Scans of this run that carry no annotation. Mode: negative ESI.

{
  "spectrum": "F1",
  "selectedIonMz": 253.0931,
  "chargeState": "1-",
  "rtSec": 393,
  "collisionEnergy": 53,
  "data": [[231.483, 48], [161.377, 45], [142.942, 51], [110.929, 47], [103.217, 52], [91.973, 100], [62.246, 38], [57.265, 38], [55.124, 37]]
}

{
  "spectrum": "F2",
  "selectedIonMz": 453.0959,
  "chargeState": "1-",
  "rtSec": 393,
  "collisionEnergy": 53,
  "data": [[417.122, 100], [355.960, 39], [301.005, 39], [109.028, 35], [91.976, 35], [76.879, 34], [52.003, 32]]
}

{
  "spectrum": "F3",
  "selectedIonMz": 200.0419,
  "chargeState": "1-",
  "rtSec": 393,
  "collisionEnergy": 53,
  "data": [[182.511, 89], [113.591, 80], [88.508, 100], [85.787, 84], [73.530, 79], [59.347, 83]]
}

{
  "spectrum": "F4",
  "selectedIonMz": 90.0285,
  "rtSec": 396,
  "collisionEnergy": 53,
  "data": [[90.029, 100], [76.466, 5], [67.946, 4], [61.171, 4], [57.149, 5]]
}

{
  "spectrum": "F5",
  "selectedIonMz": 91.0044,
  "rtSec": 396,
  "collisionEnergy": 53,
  "data": [[74.775, 77], [70.061, 100], [67.750, 78], [54.593, 85], [52.272, 74], [51.952, 67]]
}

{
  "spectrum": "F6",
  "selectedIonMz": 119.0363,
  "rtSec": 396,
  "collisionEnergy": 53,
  "data": [[119.037, 100], [91.975, 21], [80.108, 13], [75.009, 39], [72.993, 41]]
}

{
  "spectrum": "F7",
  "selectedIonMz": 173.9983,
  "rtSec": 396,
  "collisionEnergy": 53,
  "data": [[173.998, 12], [134.020, 26], [117.036, 62], [91.974, 12], [79.958, 100], [65.003, 23], [63.024, 15], [62.076, 10]]
}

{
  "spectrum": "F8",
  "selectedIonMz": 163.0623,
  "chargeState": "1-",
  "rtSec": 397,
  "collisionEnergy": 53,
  "data": [[135.022, 13], [106.030, 100], [91.977, 25], [80.966, 20], [79.958, 87], [69.038, 12], [66.010, 19], [63.090, 11], [53.044, 11]]
}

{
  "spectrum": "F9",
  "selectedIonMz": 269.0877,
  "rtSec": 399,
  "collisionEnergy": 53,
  "data": [[117.036, 100], [96.086, 45], [91.975, 77]]
}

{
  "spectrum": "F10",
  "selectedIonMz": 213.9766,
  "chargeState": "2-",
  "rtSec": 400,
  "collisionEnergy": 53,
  "data": [[269.041, 9], [268.037, 39], [211.041, 6], [174.500, 15], [173.998, 55], [151.004, 6], [134.522, 12], [134.020, 36], [117.036, 42], [107.015, 9], [83.015, 5], [79.958, 100], [65.003, 18], [63.024, 18]]
}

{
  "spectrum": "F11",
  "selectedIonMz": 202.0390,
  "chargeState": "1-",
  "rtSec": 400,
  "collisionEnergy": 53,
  "data": [[140.312, 48], [134.061, 44], [103.365, 51], [96.961, 100], [70.288, 43], [53.757, 37], [50.396, 41]]
}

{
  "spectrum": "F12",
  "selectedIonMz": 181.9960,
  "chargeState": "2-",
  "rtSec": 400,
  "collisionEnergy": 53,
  "data": [[325.719, 10], [300.827, 9], [256.038, 16], [255.030, 50], [198.452, 9], [157.999, 10], [147.761, 10], [142.720, 9], [117.036, 13], [93.018, 8], [91.975, 11], [79.958, 100], [74.325, 10], [72.575, 9]]
}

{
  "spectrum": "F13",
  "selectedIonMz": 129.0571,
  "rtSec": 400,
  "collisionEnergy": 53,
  "data": [[85.030, 39], [84.944, 100], [67.903, 31], [62.928, 30]]
}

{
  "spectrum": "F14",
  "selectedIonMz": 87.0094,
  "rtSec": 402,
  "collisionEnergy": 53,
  "data": [[87.009, 100]]
}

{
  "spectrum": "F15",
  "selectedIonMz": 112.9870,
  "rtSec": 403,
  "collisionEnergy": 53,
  "data": [[107.740, 5], [77.766, 6], [76.370, 6], [68.996, 100], [61.870, 6], [59.328, 5], [53.408, 6]]
}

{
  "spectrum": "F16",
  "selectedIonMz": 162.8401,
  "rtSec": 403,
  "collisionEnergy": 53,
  "data": [[162.840, 100], [113.026, 37], [101.026, 88], [91.975, 48], [85.030, 27], [83.015, 32], [71.014, 71], [59.014, 49], [55.019, 33]]
}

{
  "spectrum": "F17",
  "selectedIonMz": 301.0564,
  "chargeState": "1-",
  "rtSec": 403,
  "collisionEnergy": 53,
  "data": [[285.215, 70], [156.103, 67], [154.853, 73], [127.052, 74], [113.026, 100], [91.973, 79], [75.009, 85], [71.014, 80], [64.009, 56], [59.014, 80], [55.967, 68], [50.907, 53]]
}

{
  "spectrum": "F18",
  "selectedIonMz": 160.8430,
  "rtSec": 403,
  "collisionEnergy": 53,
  "data": [[160.843, 100], [110.003, 29], [100.146, 28], [81.716, 29], [71.586, 24]]
}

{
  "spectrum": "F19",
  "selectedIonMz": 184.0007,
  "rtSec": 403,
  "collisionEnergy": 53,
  "data": [[168.844, 54], [140.011, 84], [97.989, 100], [97.006, 56]]
}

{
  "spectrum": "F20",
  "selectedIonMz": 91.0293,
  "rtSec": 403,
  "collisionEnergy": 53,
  "data": [[91.029, 100], [87.544, 26], [85.259, 24], [76.620, 22], [55.955, 19]]
}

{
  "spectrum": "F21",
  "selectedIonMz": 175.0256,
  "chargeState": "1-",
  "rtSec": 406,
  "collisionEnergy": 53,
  "data": [[161.684, 5], [89.865, 4], [87.009, 100], [71.792, 5], [69.034, 12], [58.832, 4], [53.856, 4], [50.098, 4]]
}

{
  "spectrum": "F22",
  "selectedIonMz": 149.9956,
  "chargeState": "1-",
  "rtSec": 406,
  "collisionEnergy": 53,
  "data": [[149.996, 100], [106.006, 58], [98.935, 28], [63.884, 28]]
}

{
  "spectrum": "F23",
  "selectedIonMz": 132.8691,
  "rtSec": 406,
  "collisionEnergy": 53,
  "data": [[132.869, 100], [115.005, 41], [72.993, 10], [71.014, 37]]
}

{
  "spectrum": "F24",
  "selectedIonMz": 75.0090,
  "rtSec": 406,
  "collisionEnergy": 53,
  "data": [[75.009, 100]]
}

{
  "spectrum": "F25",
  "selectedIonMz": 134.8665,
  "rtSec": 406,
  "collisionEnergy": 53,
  "data": [[134.867, 100], [91.974, 13], [75.632, 11], [73.336, 15], [72.218, 11], [59.139, 11], [58.926, 11]]
}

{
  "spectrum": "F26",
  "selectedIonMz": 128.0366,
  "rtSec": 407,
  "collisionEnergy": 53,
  "data": [[128.037, 100], [110.447, 45], [96.777, 49], [95.603, 49], [76.192, 42], [54.514, 44], [52.809, 32]]
}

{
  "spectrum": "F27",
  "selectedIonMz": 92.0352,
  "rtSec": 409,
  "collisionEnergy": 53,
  "data": [[92.035, 100], [70.884, 12]]
}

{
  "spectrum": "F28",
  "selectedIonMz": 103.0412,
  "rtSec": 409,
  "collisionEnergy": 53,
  "data": [[103.041, 90], [99.699, 33], [68.513, 36], [61.819, 36], [59.014, 100], [54.116, 35], [52.929, 31]]
}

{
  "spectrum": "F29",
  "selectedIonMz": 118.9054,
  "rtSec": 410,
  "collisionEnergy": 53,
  "data": [[91.977, 100], [75.009, 55], [72.993, 50], [65.999, 30]]
}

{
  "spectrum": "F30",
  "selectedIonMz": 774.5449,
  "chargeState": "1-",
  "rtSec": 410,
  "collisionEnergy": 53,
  "data": [[774.545, 88], [704.404, 16], [567.932, 14], [511.491, 14], [446.293, 18], [370.199, 14], [171.802, 14], [106.859, 14], [91.976, 49], [78.959, 100], [59.979, 12], [59.014, 12], [56.048, 10]]
}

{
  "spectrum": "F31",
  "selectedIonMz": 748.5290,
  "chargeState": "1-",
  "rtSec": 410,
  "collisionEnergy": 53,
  "data": [[748.530, 72], [520.734, 10], [414.429, 10], [323.374, 9], [234.191, 9], [203.196, 10], [183.102, 8], [120.131, 8], [78.959, 100]]
}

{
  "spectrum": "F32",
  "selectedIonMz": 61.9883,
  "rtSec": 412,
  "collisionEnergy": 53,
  "data": [[61.988, 100]]
}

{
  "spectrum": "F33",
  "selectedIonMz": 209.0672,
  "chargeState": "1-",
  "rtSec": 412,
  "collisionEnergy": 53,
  "data": [[158.958, 97], [90.063, 100], [75.001, 89], [58.920, 75]]
}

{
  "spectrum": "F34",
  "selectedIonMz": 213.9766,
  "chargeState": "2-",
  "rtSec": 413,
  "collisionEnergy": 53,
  "data": [[268.037, 36], [267.032, 5], [226.394, 5], [223.911, 6], [211.041, 8], [173.999, 40], [153.711, 5], [149.637, 5], [134.021, 10], [104.409, 4], [91.977, 12], [91.972, 5], [79.958, 100], [54.573, 4]]
}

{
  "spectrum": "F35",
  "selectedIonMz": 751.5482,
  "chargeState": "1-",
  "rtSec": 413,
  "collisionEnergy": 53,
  "data": [[751.548, 98], [261.303, 15], [207.979, 15], [91.975, 60], [78.960, 100], [76.081, 12]]
}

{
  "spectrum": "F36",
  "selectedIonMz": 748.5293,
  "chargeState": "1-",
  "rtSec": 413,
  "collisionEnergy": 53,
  "data": [[681.626, 18], [639.314, 17], [632.229, 15], [566.378, 20], [506.582, 19], [304.709, 15], [91.974, 15], [78.959, 100], [73.913, 15], [69.908, 12]]
}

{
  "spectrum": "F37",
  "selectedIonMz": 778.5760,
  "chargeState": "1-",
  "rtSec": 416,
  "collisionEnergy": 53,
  "data": [[737.997, 43], [561.329, 37], [394.903, 43], [300.951, 33], [205.803, 39], [164.993, 34], [110.948, 37], [91.977, 52], [91.972, 51], [78.959, 100], [67.948, 33], [65.077, 31]]
}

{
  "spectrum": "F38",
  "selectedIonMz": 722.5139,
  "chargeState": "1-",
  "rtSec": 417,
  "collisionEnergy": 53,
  "data": [[722.517, 88], [218.759, 13], [91.978, 25], [91.972, 38], [78.959, 100]]
}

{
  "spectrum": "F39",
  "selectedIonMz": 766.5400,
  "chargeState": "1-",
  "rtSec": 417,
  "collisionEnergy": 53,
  "data": [[766.541, 100], [344.164, 12], [303.302, 13], [283.265, 28], [207.889, 17], [168.094, 12], [78.960, 84]]
}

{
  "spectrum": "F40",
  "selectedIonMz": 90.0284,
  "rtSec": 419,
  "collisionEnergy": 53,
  "data": [[90.028, 100], [79.023, 4], [68.188, 4], [67.989, 4], [64.303, 3], [63.588, 4], [62.563, 3], [54.411, 3], [52.775, 3]]
}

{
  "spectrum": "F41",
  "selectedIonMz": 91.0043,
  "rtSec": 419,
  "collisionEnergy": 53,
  "data": [[88.042, 87], [84.814, 100], [84.732, 92], [81.730, 95], [78.338, 93], [68.540, 89]]
}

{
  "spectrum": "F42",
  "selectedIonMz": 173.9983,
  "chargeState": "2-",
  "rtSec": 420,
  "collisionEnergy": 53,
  "data": [[268.037, 43], [211.041, 8], [173.998, 7], [152.063, 6], [111.721, 6], [104.512, 6], [79.958, 100], [62.833, 6], [57.077, 4]]
}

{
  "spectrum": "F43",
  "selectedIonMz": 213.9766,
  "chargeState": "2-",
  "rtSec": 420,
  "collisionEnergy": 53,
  "data": [[269.042, 18], [268.039, 35], [239.035, 7], [211.039, 11], [193.074, 5], [174.998, 10], [174.500, 16], [173.998, 18], [134.021, 6], [132.023, 7], [91.974, 21], [81.962, 6], [81.954, 36], [79.958, 100]]
}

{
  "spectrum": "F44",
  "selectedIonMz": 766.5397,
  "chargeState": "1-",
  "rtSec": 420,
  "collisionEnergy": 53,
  "data": [[675.725, 29], [298.303, 26], [91.973, 67], [79.958, 22], [78.960, 100], [76.057, 24]]
}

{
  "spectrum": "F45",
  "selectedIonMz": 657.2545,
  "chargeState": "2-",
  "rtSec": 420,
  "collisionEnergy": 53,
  "data": [[1168.115, 40], [994.716, 38], [954.797, 35], [885.558, 52], [428.959, 40], [341.036, 32], [269.045, 100], [177.203, 32], [176.154, 33], [162.266, 33], [146.342, 29], [142.068, 28], [130.604, 33], [91.975, 35]]
}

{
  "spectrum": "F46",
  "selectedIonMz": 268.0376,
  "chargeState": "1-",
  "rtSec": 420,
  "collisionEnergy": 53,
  "data": [[268.037, 100], [239.035, 39], [211.041, 18], [195.046, 14], [167.051, 12], [132.023, 22], [91.977, 23], [65.003, 11], [53.930, 6]]
}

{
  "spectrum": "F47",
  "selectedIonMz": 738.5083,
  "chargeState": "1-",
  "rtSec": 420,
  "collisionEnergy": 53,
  "data": [[738.510, 100], [529.546, 14], [204.827, 14], [147.984, 14], [140.039, 14], [126.890, 15], [91.977, 35], [91.971, 26], [80.109, 13], [78.960, 52], [54.063, 12]]
}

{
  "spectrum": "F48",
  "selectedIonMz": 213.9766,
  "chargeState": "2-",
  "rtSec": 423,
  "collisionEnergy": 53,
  "data": [[269.042, 8], [268.038, 28], [267.030, 4], [239.036, 5], [213.977, 3], [212.045, 3], [211.041, 8], [195.046, 3], [174.500, 9], [173.998, 24], [167.052, 5], [132.023, 5], [79.958, 100]]
}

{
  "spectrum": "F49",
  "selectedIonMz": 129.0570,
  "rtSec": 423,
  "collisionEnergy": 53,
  "data": [[91.975, 100], [84.944, 32], [55.556, 20], [52.375, 17]]
}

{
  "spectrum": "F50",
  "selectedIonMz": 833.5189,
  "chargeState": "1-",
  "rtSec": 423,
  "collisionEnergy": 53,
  "data": [[833.521, 43], [279.233, 13], [255.233, 20], [241.012, 5], [203.119, 3], [152.997, 4], [146.819, 2], [145.934, 2], [114.145, 2], [96.971, 11], [91.976, 3], [78.959, 100]]
}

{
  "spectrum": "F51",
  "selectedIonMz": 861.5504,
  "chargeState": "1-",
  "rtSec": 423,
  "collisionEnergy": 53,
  "data": [[861.551, 38], [441.860, 3], [283.265, 14], [279.233, 9], [246.893, 2], [241.012, 5], [209.165, 2], [152.997, 3], [96.971, 9], [91.977, 2], [78.959, 100], [62.076, 2]]
}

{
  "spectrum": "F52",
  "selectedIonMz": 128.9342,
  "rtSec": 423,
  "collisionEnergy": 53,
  "data": [[120.921, 100], [91.783, 86], [88.339, 87], [70.074, 86], [57.290, 79], [50.336, 72]]
}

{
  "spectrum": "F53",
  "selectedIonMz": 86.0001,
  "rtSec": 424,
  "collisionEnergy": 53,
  "data": [[86.000, 100], [65.801, 26], [59.260, 25], [55.250, 23], [54.487, 25], [53.595, 23], [50.391, 22]]
}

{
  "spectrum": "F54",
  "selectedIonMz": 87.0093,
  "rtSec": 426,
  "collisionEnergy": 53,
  "data": [[87.009, 100], [78.491, 32], [71.566, 26], [71.413, 29], [68.882, 25], [62.053, 25]]
}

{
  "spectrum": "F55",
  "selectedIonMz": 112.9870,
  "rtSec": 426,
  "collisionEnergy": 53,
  "data": [[101.855, 7], [91.975, 34], [91.643, 7], [85.254, 6], [75.137, 8], [72.288, 6], [68.996, 100], [68.715, 8], [67.400, 7]]
}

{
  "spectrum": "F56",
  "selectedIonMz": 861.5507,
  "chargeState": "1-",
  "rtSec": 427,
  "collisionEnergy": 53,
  "data": [[468.295, 4], [284.266, 5], [283.265, 10], [279.233, 4], [274.695, 4], [269.752, 3], [241.013, 6], [116.863, 3], [96.971, 7], [91.977, 12], [91.971, 6], [78.959, 100]]
}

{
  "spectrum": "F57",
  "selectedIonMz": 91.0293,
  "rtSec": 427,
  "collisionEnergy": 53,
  "data": [[91.029, 100], [87.365, 30]]
}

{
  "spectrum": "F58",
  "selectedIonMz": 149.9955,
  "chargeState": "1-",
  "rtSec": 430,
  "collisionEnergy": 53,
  "data": [[149.996, 100], [146.130, 40], [106.006, 57], [75.935, 34]]
}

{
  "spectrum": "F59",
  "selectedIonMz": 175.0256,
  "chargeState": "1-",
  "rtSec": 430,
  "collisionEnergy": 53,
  "data": [[167.759, 43], [160.476, 40], [117.942, 35], [100.512, 34], [92.821, 34], [91.976, 50], [87.009, 100], [84.320, 32]]
}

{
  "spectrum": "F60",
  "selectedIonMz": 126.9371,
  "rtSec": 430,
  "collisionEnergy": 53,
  "data": [[118.885, 100], [107.150, 88], [101.842, 77], [101.830, 81], [85.341, 73], [82.947, 97], [80.585, 69], [76.171, 83], [73.076, 80], [60.616, 70], [54.370, 67]]
}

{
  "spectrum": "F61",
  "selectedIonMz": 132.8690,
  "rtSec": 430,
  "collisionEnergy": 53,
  "data": [[132.869, 100], [115.005, 37], [71.014, 34]]
}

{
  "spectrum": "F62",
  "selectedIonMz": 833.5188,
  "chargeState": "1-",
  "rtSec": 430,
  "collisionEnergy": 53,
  "data": [[807.907, 4], [469.112, 4], [321.047, 4], [281.249, 7], [280.236, 5], [255.233, 13], [247.270, 4], [241.011, 6], [225.060, 4], [223.002, 4], [152.996, 4], [131.081, 4], [96.970, 8], [78.959, 100]]
}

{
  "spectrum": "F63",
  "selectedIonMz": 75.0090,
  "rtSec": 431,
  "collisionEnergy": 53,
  "data": [[75.009, 100], [67.428, 14], [65.657, 13], [65.068, 13], [64.172, 12], [60.794, 12]]
}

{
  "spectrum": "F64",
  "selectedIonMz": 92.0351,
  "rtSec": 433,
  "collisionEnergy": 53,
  "data": [[92.035, 100], [73.485, 9], [70.263, 10], [58.511, 9], [54.323, 10], [53.153, 8]]
}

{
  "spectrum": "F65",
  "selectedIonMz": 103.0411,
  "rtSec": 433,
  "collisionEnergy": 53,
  "data": [[103.041, 100], [91.974, 74], [75.061, 36], [73.030, 56], [59.014, 99], [57.034, 56], [57.022, 36]]
}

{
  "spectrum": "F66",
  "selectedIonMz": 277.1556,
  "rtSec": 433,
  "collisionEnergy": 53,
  "data": [[277.155, 100], [269.752, 32], [130.089, 43], [91.976, 53], [75.901, 26], [56.986, 28]]
}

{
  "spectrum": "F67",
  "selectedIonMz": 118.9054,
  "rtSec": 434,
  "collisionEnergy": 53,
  "data": [[90.446, 50], [77.578, 52], [75.009, 61], [72.993, 100], [72.363, 50], [65.792, 57]]
}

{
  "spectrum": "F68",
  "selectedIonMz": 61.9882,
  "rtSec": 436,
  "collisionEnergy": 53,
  "data": [[61.988, 100]]
}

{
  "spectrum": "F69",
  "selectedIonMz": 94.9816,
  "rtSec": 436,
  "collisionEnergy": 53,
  "data": [[94.982, 92], [91.974, 3], [79.958, 100]]
}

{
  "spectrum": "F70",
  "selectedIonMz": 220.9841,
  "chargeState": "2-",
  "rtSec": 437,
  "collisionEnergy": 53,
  "data": [[211.041, 15], [195.046, 7], [183.046, 7], [182.038, 7], [181.007, 11], [173.495, 15], [164.287, 7], [155.052, 17], [143.053, 7], [141.035, 11], [91.977, 7], [85.032, 6], [81.296, 7], [79.958, 100]]
}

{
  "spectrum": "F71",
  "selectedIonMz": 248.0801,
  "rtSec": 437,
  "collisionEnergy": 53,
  "data": [[248.081, 34], [184.003, 79], [169.945, 14], [159.866, 14], [116.125, 14], [112.046, 12], [79.958, 100], [73.031, 11]]
}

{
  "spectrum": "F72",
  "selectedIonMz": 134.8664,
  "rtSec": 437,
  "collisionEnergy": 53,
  "data": [[134.866, 100], [91.975, 14], [73.010, 11], [65.926, 11]]
}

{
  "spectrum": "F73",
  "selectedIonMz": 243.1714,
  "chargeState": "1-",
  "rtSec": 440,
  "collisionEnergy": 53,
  "data": [[243.171, 100], [199.183, 20], [188.073, 10], [153.155, 10], [142.109, 9], [138.032, 9], [134.907, 9], [130.089, 20], [66.035, 12], [51.899, 11]]
}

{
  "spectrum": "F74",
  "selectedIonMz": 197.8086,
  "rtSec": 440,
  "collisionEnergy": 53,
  "data": [[178.393, 35], [172.180, 30], [162.841, 100], [114.705, 30], [102.409, 34], [78.451, 29], [75.224, 31], [52.446, 29]]
}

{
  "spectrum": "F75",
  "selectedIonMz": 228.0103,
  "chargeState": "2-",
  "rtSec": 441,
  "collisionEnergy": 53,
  "data": [[447.196, 23], [308.652, 24], [215.355, 22], [160.810, 23], [143.051, 21], [122.525, 25], [106.620, 20], [90.913, 22], [89.419, 20], [79.958, 100], [67.389, 19], [55.614, 16], [51.580, 15]]
}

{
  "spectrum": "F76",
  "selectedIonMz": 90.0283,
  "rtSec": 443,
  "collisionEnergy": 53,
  "data": [[90.028, 100], [77.962, 3], [72.811, 4], [67.022, 4]]
}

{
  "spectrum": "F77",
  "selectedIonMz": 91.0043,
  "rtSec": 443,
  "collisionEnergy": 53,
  "data": [[73.960, 100], [53.960, 82], [50.919, 80]]
}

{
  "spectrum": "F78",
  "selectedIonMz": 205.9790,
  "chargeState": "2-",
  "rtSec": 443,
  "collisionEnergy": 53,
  "data": [[366.098, 6], [252.043, 29], [225.412, 4], [223.040, 14], [195.046, 18], [169.243, 4], [167.051, 6], [166.002, 23], [147.417, 5], [134.802, 5], [132.023, 6], [109.282, 5], [91.019, 8], [79.958, 100]]
}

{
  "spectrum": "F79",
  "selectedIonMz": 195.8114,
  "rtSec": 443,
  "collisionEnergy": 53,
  "data": [[160.843, 100], [129.652, 21], [102.449, 20], [95.940, 19], [91.976, 26], [84.415, 19], [81.712, 22], [54.459, 18]]
}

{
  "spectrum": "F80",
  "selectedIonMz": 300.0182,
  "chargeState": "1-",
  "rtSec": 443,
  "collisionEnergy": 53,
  "data": [[300.017, 38], [268.183, 17], [264.717, 15], [228.022, 15], [210.178, 13], [199.763, 17], [162.020, 100], [107.901, 14], [106.031, 50], [91.974, 21], [78.035, 45]]
}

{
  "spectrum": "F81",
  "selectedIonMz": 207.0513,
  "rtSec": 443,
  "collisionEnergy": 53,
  "data": [[166.901, 38], [155.854, 39], [151.950, 33], [87.010, 42], [81.953, 40], [79.958, 100], [59.082, 28]]
}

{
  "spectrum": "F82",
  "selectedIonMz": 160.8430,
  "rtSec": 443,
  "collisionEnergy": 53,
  "data": [[160.843, 100], [113.000, 28], [109.060, 28], [63.531, 22], [62.881, 24]]
}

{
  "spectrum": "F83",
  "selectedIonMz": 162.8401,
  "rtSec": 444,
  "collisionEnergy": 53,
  "data": [[162.840, 100], [121.563, 23], [91.975, 54], [75.406, 21], [74.477, 20], [56.894, 19], [54.807, 18]]
}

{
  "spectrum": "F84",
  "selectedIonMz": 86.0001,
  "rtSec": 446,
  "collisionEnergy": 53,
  "data": [[86.000, 100], [71.495, 21], [66.910, 22], [50.471, 20]]
}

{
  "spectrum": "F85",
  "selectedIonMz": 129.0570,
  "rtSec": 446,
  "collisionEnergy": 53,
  "data": [[129.057, 100], [127.043, 92], [114.916, 83], [97.988, 99], [84.944, 79]]
}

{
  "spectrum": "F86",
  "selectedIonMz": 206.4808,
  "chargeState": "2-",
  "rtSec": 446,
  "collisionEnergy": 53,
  "data": [[253.047, 12], [252.043, 27], [251.035, 4], [224.046, 5], [223.041, 8], [196.050, 6], [195.046, 14], [166.503, 8], [166.001, 14], [132.023, 4], [91.975, 3], [91.020, 8], [79.958, 100]]
}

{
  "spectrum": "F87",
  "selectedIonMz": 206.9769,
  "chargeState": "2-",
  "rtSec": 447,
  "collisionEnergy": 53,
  "data": [[253.046, 16], [252.043, 26], [251.036, 8], [223.040, 10], [195.046, 15], [167.000, 12], [166.503, 25], [166.001, 16], [91.020, 10], [87.009, 24], [81.962, 8], [81.954, 37], [79.958, 100], [73.030, 8]]
}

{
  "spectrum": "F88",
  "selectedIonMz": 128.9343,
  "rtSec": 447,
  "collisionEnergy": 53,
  "data": [[102.018, 87], [84.944, 91], [63.324, 100], [57.336, 79], [56.608, 81], [50.542, 82], [50.086, 74]]
}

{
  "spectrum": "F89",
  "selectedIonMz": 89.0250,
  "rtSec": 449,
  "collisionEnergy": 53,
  "data": [[89.025, 100], [87.010, 2], [71.014, 2]]
}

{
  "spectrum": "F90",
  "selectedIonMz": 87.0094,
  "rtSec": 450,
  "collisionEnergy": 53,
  "data": [[87.010, 100], [84.595, 22], [75.887, 22], [60.377, 22]]
}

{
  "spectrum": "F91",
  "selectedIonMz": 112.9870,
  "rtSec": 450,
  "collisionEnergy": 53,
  "data": [[112.987, 5], [96.871, 5], [91.977, 6], [83.966, 4], [68.996, 100]]
}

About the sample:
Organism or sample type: Rattus norvegicus
Acquired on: Thermo Q Exactive Orbitrap
Study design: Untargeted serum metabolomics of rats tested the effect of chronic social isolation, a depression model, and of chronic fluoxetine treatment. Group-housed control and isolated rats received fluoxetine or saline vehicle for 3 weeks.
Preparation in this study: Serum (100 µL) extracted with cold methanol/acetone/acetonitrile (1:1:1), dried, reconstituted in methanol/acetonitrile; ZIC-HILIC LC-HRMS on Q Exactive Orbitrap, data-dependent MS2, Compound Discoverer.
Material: serum
Treatment: vehicle (saline)
Health: control (group housed)
Time: 3 weeks treatment
Dataset: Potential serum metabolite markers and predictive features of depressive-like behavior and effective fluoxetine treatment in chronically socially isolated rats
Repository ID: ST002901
